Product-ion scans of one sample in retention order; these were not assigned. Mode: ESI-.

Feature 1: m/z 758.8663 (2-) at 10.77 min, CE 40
300.988; 100.0
710.147; 39.6
233.134; 15.5
159.305; 15.4
1414.811; 15.2
293.661; 14.5
249.541; 14.5
891.353; 14.5
221.747; 13.1
368.020; 13.0
1091.994; 12.8
717.597; 12.2
300.958; 11.1

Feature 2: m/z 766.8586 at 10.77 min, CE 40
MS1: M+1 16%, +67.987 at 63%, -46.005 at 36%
300.998; 100.0
279.237; 41.9
186.863; 16.8
573.032; 16.6
466.212; 16.6
142.182; 16.3
278.225; 15.9

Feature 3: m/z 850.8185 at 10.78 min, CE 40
300.987; 100.0
711.213; 32.8
461.764; 16.5
252.218; 15.7
531.163; 14.9
394.739; 13.3

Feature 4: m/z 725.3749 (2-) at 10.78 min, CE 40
112.984; 100.0
316.948; 50.2
300.982; 39.6
248.960; 29.8
221.759; 25.3
221.738; 19.5
180.972; 15.2
384.933; 13.7
258.671; 12.4
217.411; 12.4
297.079; 11.0
181.914; 10.0
166.319; 9.9

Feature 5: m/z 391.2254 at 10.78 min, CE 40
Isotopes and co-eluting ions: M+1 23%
255.233; 100.0
214.956; 31.4
391.228; 21.9
152.995; 13.6
300.990; 12.3
323.224; 7.2
112.985; 4.1
356.409; 3.5
78.959; 3.3
152.984; 3.1
332.389; 3.1
68.006; 3.0
88.896; 2.8

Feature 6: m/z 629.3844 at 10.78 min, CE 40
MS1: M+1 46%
397.240; 100.0
300.997; 98.8
165.092; 90.1
285.276; 14.5
263.889; 13.1

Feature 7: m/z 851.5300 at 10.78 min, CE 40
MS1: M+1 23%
301.001; 100.0
198.229; 24.4
789.895; 23.7
254.792; 23.0
466.942; 22.2
352.223; 22.0

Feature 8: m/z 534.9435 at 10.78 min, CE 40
309.280; 100.0
78.958; 27.7
398.968; 25.8
262.994; 21.1
300.993; 21.0
330.981; 13.8
224.072; 8.9
310.288; 7.8
244.984; 5.4
152.996; 5.1
307.268; 4.5
466.961; 4.4
80.069; 3.2
186.940; 3.1
242.082; 3.0
186.978; 2.8
322.342; 2.7
141.021; 2.5
224.047; 2.5

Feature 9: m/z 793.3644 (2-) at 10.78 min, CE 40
300.974; 100.0
112.984; 53.2
715.084; 50.8
301.018; 45.0
384.936; 32.0
248.960; 25.6
316.949; 20.3
229.564; 14.9
699.220; 13.6
1157.304; 13.4
252.879; 12.9
202.108; 12.7
501.013; 12.6
1149.216; 12.4

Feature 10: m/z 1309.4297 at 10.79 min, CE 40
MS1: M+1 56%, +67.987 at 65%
301.003; 100.0
710.619; 37.6
1050.139; 18.0
96.060; 16.8

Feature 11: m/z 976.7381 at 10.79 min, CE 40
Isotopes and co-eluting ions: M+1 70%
279.233; 100.0
976.741; 63.9
255.232; 42.5
215.002; 27.6
78.958; 21.3
214.975; 15.0
300.979; 9.1
152.996; 5.4
427.148; 3.6
136.118; 3.6
147.988; 3.5

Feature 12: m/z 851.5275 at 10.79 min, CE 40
300.990; 100.0
711.797; 20.0
519.827; 11.7
78.959; 10.3

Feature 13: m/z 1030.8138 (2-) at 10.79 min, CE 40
300.998; 100.0
711.630; 27.6
1983.817; 19.3
322.495; 16.8
154.977; 16.1

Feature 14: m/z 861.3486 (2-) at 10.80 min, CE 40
283.264; 100.0
300.987; 96.6
279.233; 79.3
241.011; 56.2
221.756; 45.6
221.733; 37.1
152.994; 30.9
210.850; 25.6
221.778; 23.0
131.048; 22.9
119.832; 20.0
301.043; 18.1

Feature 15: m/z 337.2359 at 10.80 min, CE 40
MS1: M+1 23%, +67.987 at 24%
269.249; 100.0
337.239; 61.2
300.983; 24.7
316.987; 7.7
96.959; 7.3
269.218; 6.7
297.001; 6.5
200.968; 4.9
255.978; 4.2
183.177; 3.9
324.917; 3.9
132.980; 3.8

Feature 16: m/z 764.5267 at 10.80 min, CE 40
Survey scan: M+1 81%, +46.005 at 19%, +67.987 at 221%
300.997; 100.0
279.233; 86.7
277.222; 50.1
710.221; 24.4
735.217; 19.3
78.958; 17.7
735.065; 17.5
501.263; 17.0
74.088; 15.0
115.895; 14.8
58.935; 13.9

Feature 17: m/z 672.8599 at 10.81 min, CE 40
78.959; 100.0
255.237; 90.1
152.997; 82.8
300.983; 78.8
256.241; 72.5
279.234; 33.3
391.229; 32.6
659.182; 26.2
553.800; 25.4
368.011; 25.3
214.209; 23.5
82.073; 23.2

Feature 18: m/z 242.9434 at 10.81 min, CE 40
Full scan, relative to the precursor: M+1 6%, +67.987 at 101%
174.955; 100.0
146.960; 65.3
118.965; 14.6
160.978; 2.3

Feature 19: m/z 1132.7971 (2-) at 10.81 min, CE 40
300.999; 100.0
710.220; 32.0
1096.512; 16.6
1784.621; 16.0
2043.469; 15.0
239.016; 14.4
261.079; 12.1
406.652; 11.8
156.513; 11.6

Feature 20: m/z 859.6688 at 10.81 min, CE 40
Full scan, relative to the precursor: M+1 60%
300.990; 100.0
710.442; 21.0
180.898; 15.4
561.748; 13.3
676.794; 11.9
430.987; 11.4
279.237; 11.1
442.940; 10.7
247.850; 10.1

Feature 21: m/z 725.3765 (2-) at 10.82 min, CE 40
112.985; 100.0
300.985; 62.1
316.947; 42.2
248.961; 33.8
384.935; 25.9
180.972; 18.3
710.915; 16.1
119.657; 11.4
459.397; 10.6
759.474; 10.5
486.175; 10.1
392.444; 9.5
239.505; 8.8
195.652; 8.3

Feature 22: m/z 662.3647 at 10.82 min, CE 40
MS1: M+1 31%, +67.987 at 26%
301.001; 100.0
221.744; 68.8
221.765; 59.6
300.944; 45.5
396.100; 32.7
102.031; 28.4

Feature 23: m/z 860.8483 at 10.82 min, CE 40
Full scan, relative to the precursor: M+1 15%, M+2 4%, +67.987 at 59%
214.076; 100.0
301.007; 19.3
793.651; 7.0
620.879; 5.9

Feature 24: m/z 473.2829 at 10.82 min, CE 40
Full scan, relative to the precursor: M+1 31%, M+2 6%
473.283; 100.0
205.159; 14.0
337.237; 8.3
269.249; 7.1
112.985; 6.6
300.971; 5.5
457.252; 5.5
301.014; 4.1
267.118; 3.0
288.319; 1.1
86.888; 1.1
65.023; 1.1

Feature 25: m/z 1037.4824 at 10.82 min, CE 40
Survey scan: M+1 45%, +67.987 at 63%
300.981; 100.0
833.533; 56.0
710.521; 36.3
255.235; 31.4
78.958; 22.0
628.662; 17.3
614.960; 16.6
176.014; 16.6
133.012; 16.0
77.067; 15.7
84.871; 14.6
182.175; 14.2

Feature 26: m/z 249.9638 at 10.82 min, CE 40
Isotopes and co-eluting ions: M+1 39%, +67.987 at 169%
112.985; 100.0
113.988; 91.6
181.976; 3.5
62.891; 2.6
167.152; 2.6
51.939; 2.6

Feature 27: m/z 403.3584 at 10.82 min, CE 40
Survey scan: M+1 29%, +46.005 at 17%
403.359; 100.0
214.752; 10.5
130.943; 6.8
361.348; 5.6
115.920; 3.3
198.932; 2.7
100.933; 2.4
300.977; 1.8
81.034; 1.8
369.992; 1.0
244.131; 1.0
268.978; 0.9
228.211; 0.9
112.984; 0.8
77.016; 0.8
65.095; 0.8
100.034; 0.7

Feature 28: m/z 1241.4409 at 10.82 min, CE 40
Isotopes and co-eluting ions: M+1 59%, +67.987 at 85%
300.986; 100.0
710.015; 23.4
401.777; 16.7
445.319; 15.7
422.287; 14.5
441.243; 13.6

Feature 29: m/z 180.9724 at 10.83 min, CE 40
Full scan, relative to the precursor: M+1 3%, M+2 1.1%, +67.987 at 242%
112.985; 100.0
149.009; 2.8

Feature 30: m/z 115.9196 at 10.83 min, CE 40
115.920; 100.0
99.925; 15.1
62.498; 13.5
76.569; 7.7
59.955; 6.9

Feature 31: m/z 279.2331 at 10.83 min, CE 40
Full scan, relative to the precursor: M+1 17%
279.233; 100.0
238.997; 1.8
259.003; 0.9
190.995; 0.9
218.988; 0.8
186.878; 0.6

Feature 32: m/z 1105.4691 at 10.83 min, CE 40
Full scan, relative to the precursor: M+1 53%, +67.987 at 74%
300.991; 100.0
833.531; 42.3
398.970; 35.6
255.234; 24.8
279.235; 23.0
906.934; 21.7
378.314; 21.7
965.732; 18.6
500.037; 17.8
437.653; 17.7
220.195; 17.1
508.018; 16.4
555.612; 16.3

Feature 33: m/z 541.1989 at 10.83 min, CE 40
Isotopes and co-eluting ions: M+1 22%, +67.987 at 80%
112.985; 100.0
337.237; 62.1
269.249; 40.4
301.000; 39.0
473.287; 16.8
405.226; 12.8
55.027; 6.5
63.082; 5.6

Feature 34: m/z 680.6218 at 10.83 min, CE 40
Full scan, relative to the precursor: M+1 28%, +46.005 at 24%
301.002; 100.0
680.625; 96.7
335.335; 26.2
381.338; 18.7
180.786; 16.4
499.482; 16.2
525.991; 15.8
91.110; 15.4

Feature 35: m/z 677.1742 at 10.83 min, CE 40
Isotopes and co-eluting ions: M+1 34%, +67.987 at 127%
300.987; 100.0
337.245; 15.7
525.729; 15.2
298.087; 14.9
499.272; 13.3
112.986; 13.1
123.993; 11.5

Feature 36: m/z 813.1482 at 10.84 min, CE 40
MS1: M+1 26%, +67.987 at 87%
300.976; 100.0
221.748; 69.5
221.768; 41.0
711.201; 35.8
301.042; 32.9
63.076; 31.4
363.187; 31.1
552.028; 30.3
450.258; 29.4
585.896; 29.2
164.134; 28.0

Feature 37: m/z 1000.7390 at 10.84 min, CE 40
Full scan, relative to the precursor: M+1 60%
279.233; 100.0
1000.741; 62.2
301.001; 21.1
78.959; 11.9
709.969; 8.7
152.997; 3.3
802.111; 3.2
555.766; 2.9
826.707; 2.9
395.687; 2.8
738.533; 2.6
107.989; 2.6

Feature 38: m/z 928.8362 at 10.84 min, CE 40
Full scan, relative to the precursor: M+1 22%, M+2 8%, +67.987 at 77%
214.277; 100.0
214.303; 47.8
300.993; 41.8
162.819; 10.5
143.749; 10.3
76.655; 9.8
96.504; 9.1

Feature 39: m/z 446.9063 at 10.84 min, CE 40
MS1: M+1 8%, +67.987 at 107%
174.955; 100.0
242.943; 43.3
146.960; 41.8
300.979; 10.7
310.936; 6.5
118.966; 4.4
170.053; 2.1
226.857; 2.0
443.782; 2.0

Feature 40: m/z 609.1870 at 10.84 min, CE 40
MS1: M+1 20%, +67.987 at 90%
301.006; 100.0
112.985; 28.5
476.515; 24.5
362.844; 21.7
162.917; 20.3

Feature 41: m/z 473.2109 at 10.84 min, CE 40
205.160; 100.0
112.984; 96.2
337.236; 88.8
269.248; 80.7
300.990; 73.9
457.260; 35.4
267.120; 32.5
473.206; 23.4
150.885; 10.9
358.438; 9.8
336.230; 9.8
148.154; 8.6
75.087; 7.8

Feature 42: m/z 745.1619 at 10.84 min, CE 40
279.238; 100.0
255.236; 88.0
281.251; 54.8
301.009; 39.7
152.996; 29.9
109.095; 28.3
348.374; 28.3
54.961; 24.0

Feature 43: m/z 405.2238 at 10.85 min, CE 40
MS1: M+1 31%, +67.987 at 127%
337.237; 100.0
269.249; 69.5
112.985; 60.8
300.992; 24.6
221.758; 23.1
132.979; 10.8
181.107; 9.6

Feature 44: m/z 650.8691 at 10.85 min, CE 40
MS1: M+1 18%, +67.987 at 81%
216.056; 100.0
300.991; 35.3
174.957; 18.7
283.018; 13.4
140.841; 12.5
242.949; 10.9
429.813; 10.8
74.943; 10.7
82.025; 10.6
138.887; 10.1
334.395; 9.9

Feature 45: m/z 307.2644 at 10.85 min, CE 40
307.264; 100.0
102.956; 54.0
112.985; 8.4
215.041; 7.4
170.944; 4.4
238.934; 2.6
301.001; 1.9
266.990; 1.3

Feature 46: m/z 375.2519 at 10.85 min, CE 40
102.956; 100.0
307.264; 84.7
375.251; 54.5
238.932; 24.0
112.984; 23.7
170.943; 13.3
300.976; 5.1
355.001; 4.3
180.975; 3.2
283.873; 2.3
71.984; 2.3
187.184; 2.2
184.920; 2.2
359.015; 2.2

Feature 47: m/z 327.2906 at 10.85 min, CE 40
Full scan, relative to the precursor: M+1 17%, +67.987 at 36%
327.291; 100.0
59.013; 60.3
214.252; 24.6
301.002; 14.5
102.949; 14.1
146.939; 10.2
190.929; 6.8
300.964; 6.7
281.287; 5.2
281.252; 4.7
154.882; 3.7
300.003; 3.6

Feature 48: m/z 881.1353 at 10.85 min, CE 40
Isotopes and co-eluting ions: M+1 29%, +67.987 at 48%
301.009; 100.0
710.036; 58.9
300.967; 48.4
105.848; 28.0
141.957; 27.0

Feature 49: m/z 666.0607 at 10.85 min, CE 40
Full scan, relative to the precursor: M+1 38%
300.996; 100.0
149.007; 14.5
199.032; 13.4
323.385; 13.4
562.601; 12.5
279.968; 12.5
88.940; 11.6
84.882; 10.0

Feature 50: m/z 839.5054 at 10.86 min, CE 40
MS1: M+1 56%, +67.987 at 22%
221.748; 100.0
300.964; 82.3
301.008; 79.0
221.769; 78.5
557.486; 49.8
471.985; 48.1
355.737; 47.5
59.908; 45.9
709.539; 45.3
458.264; 41.1

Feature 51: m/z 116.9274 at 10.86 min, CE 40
116.929; 100.0
62.444; 30.0
100.491; 21.1
52.398; 19.0
50.628; 16.4

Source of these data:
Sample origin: Triticum aestivum
Mass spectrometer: Thermo Q Exactive HF-X Orbitrap
Study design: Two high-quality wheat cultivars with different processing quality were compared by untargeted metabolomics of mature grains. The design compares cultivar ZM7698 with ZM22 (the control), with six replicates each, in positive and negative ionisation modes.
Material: grain
Strain: Zhoumai 22
Extract: 80% methanol
Method: negative polarity, C18
Sample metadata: cultivar: ZM22
Project: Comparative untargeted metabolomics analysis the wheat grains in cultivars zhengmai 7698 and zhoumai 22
